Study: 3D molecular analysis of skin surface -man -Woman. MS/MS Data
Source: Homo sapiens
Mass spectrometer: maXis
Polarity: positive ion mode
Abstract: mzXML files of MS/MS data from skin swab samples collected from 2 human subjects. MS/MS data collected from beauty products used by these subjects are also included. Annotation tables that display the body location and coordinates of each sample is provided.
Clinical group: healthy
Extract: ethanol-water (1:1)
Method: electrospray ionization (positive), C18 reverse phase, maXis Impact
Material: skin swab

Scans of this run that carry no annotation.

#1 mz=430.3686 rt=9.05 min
430.375 100
226.948 90
227.960 19
169.110 18
294.931 16
413.378 15
90.977 14
228.956 14
97.110 14
111.121 14
173.138 14
203.138 13
93.066 13
123.116 13

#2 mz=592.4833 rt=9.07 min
592.488 100
590.410 46
456.846 41
589.465 32
589.731 32
160.117 31
207.755 29
589.427 26
265.169 25
590.732 24
443.540 23
351.265 22
568.748 22
590.057 22

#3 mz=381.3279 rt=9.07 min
381.334 100
320.255 14
379.291 12
242.920 10
201.045 10
283.881 10
345.347 10
279.911 8
296.880 8
145.949 7
286.159 7
177.038 7
299.892 6
301.866 5

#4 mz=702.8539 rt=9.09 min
430.915 100
362.932 44
566.902 34
158.962 29
366.131 29
699.458 25
700.519 25
700.473 24
226.951 22
341.232 21
700.686 21
206.803 21
407.279 20
255.236 18

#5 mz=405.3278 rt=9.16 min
200.948 100
299.157 93
193.785 90
278.274 78
203.061 75
388.128 73
132.982 71
398.703 71
403.319 68
383.277 61
387.344 53
403.363 53
339.116 46
403.263 46

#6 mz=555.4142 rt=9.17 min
555.422 100
345.986 40
173.077 39
354.891 39
241.105 38
532.026 37
421.061 31
139.077 28
297.236 27
158.965 25
540.877 22
553.424 22
243.012 21
442.298 20

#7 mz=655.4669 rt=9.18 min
655.474 100
509.410 57
519.275 18
634.339 16
510.399 15
408.331 15
158.963 14
524.802 13
144.148 13
362.926 13
259.158 13
434.904 13
451.395 12
653.963 12

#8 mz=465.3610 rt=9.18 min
465.364 100
226.945 48
337.118 44
289.199 43
436.254 43
463.294 43
227.966 42
449.397 42
463.407 39
334.667 38
438.856 37
280.810 36
462.345 36
451.378 32

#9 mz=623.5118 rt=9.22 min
623.517 100
620.933 38
111.073 37
535.376 37
620.398 37
430.893 36
311.294 35
368.152 35
420.879 31
590.400 31
608.891 31
579.272 30
177.084 30
352.892 30

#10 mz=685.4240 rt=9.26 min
681.983 100
681.512 53
158.978 50
602.595 47
682.976 43
311.289 42
575.755 42
226.948 39
395.088 39
551.928 39
397.727 38
403.228 38
403.272 38
430.925 38

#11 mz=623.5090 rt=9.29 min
621.431 100
311.298 99
620.432 96
590.414 82
488.868 71
620.165 70
621.087 69
438.232 66
163.810 65
470.539 60
563.401 58
620.373 57
465.201 55
508.522 55

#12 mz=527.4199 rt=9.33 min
527.427 100
524.371 17
169.131 16
430.921 14
524.869 14
119.072 13
226.954 13
299.195 13
184.891 12
215.861 12
494.349 12
144.984 11
200.985 11
190.044 11

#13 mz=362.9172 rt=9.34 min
226.951 100
158.965 37
151.081 22
227.955 21
228.995 20
361.328 20
350.847 19
230.087 19
361.160 19
361.249 17
171.875 14
360.320 14
159.958 13
319.934 13

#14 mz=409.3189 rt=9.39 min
205.877 100
249.104 98
407.306 92
226.961 90
335.188 84
162.943 78
407.206 78
324.163 75
323.668 69
407.258 69
407.174 63
371.366 55
216.916 33
221.750 29

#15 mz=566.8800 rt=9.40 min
430.915 100
498.903 45
362.922 41
226.952 31
158.966 29
294.940 27
243.301 24
564.925 22
560.131 19
82.096 18
564.352 16
402.928 16
564.610 16
559.415 15

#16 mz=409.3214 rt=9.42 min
226.955 100
370.183 62
386.112 53
407.350 52
270.979 44
222.189 43
407.380 42
320.864 41
360.168 41
139.024 39
350.720 39
361.234 39
407.267 34
189.016 32

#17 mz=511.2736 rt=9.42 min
142.938 100
511.275 34
242.939 26
227.955 21
411.310 21
159.117 20
264.262 20
121.100 19
300.923 18
298.769 16
391.694 15
467.363 15
226.952 15
188.989 14

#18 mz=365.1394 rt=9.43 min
365.136 100
226.952 14
358.961 10
299.117 8
191.201 8
194.124 8
90.975 7
325.290 7
158.961 7
228.949 7
232.909 7
362.185 6
212.208 6
294.935 6

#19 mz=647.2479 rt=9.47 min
232.908 100
164.922 48
645.495 27
247.846 23
308.231 22
580.287 22
644.987 21
142.942 19
195.919 19
365.194 19
232.940 18
479.309 18
611.481 18
616.922 18

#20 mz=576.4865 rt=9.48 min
164.922 100
210.929 34
475.365 29
531.142 26
535.385 26
201.008 24
197.239 23
335.878 23
506.388 23
142.935 22
540.865 21
535.353 21
512.268 20
306.898 20

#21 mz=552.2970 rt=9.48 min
142.939 100
511.282 68
529.284 26
444.005 25
550.623 25
159.114 20
550.484 19
512.525 18
299.351 17
512.290 16
513.255 15
549.294 15
144.936 14
200.115 14

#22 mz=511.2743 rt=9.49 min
142.939 100
509.387 28
144.932 17
143.943 13
85.048 10
509.326 10
158.956 9
250.252 9
259.126 8
508.262 8
374.307 8
226.946 8
445.890 8
491.465 8

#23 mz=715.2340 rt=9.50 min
164.920 100
300.897 91
713.491 60
647.258 52
232.908 43
659.080 42
567.466 39
696.362 38
647.177 37
196.823 36
310.279 36
649.285 36
711.968 35
207.754 35

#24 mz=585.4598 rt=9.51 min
585.468 100
582.421 8
385.174 8
583.432 7
583.388 7
226.958 6
581.496 6
582.379 6
243.945 6
447.927 5
273.159 5
526.035 5
166.928 5
402.245 5

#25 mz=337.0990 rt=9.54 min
337.103 100
167.069 23
322.824 18
84.985 17
268.077 17
106.092 16
142.125 16
212.196 12
270.982 12
177.998 8
296.886 6

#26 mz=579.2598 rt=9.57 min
164.920 100
210.922 22
149.077 16
379.918 16
165.020 15
166.909 14
429.278 14
512.289 14
184.891 13
145.010 13
226.944 12
311.296 12
576.027 12
576.921 12

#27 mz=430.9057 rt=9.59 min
226.950 100
362.926 25
294.945 23
158.963 21
429.323 20
428.718 14
227.958 13
273.089 11
313.297 11
404.144 11
428.339 10
383.064 10
427.071 10
311.303 9

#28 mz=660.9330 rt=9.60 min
658.444 100
658.474 96
658.139 73
658.800 70
624.737 68
252.872 64
642.664 63
547.360 61
626.413 61
433.043 59
617.421 57
592.815 54
639.131 52
658.587 52

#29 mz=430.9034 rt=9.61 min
226.951 100
362.927 49
158.963 27
226.985 17
294.938 17
226.901 15
90.977 14
159.971 14
366.135 14
311.293 13
363.938 13
312.288 13
158.016 12
198.085 12

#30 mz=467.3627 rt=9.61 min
467.368 100
370.834 19
288.967 18
460.871 18
465.237 17
456.481 15
465.369 15
443.213 15
244.745 14
465.141 14
216.919 12
152.855 11
429.325 10

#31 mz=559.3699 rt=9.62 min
557.410 100
556.033 46
523.357 42
275.163 40
556.887 40
424.193 39
158.959 38
430.901 37
200.171 35
534.971 32
542.798 32
557.564 31
554.148 28
557.617 28

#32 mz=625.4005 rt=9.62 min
623.518 100
588.371 68
556.352 67
458.405 66
622.421 61
226.952 58
311.297 58
559.379 58
358.373 57
253.221 56
295.267 56
405.398 56
513.183 53
273.169 52

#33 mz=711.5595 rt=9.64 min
164.922 100
647.260 71
452.518 53
232.908 52
648.271 50
643.185 47
687.442 44
297.196 42
300.896 42
293.082 41
664.175 41
427.129 40
436.875 40
680.488 39

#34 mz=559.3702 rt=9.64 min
524.376 100
513.666 84
556.386 66
420.893 65
219.911 63
556.990 59
227.958 54
555.854 54
556.544 53
557.430 53
557.376 51
443.892 50
215.129 49
254.912 47

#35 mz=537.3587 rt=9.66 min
537.365 100
535.452 48
468.224 39
200.955 38
471.334 34
522.900 34
534.349 33
241.090 32
253.275 31
404.912 31
535.376 31
268.968 29
386.210 29
534.460 27

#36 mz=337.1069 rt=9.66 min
337.104 100
303.303 14
200.873 13
264.016 13
335.225 13
209.114 12
310.967 11
335.189 9
335.258 6

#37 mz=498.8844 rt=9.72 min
362.929 100
226.950 43
158.965 26
430.908 21
294.939 19
369.746 17
227.955 17
94.910 14
362.810 12
365.141 12
433.363 11
184.886 11
430.996 11
429.345 11

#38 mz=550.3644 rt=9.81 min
550.372 100
548.463 26
158.964 24
534.498 23
548.377 19
301.176 18
329.247 18
337.105 17
226.952 17
547.352 17
342.270 16
309.281 16
423.173 16
95.943 15

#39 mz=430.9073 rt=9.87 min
226.950 100
227.955 24
311.292 15
429.324 14
362.925 13
78.026 12
125.871 11
158.959 10
332.073 10
135.174 10
294.937 9
293.971 9
95.863 8
363.909 8

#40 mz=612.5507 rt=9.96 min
612.551 100
283.263 42
284.266 33
255.232 30
586.661 24
267.119 24
609.945 23
282.042 21
336.928 21
199.107 19
443.228 18
472.898 16
474.323 16
269.036 15

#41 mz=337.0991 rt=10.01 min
318.878 100
284.726 96
218.867 82
181.845 80
220.936 71
327.074 10

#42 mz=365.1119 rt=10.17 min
144.103 100
299.995 100
214.914 85
244.097 69
283.887 52
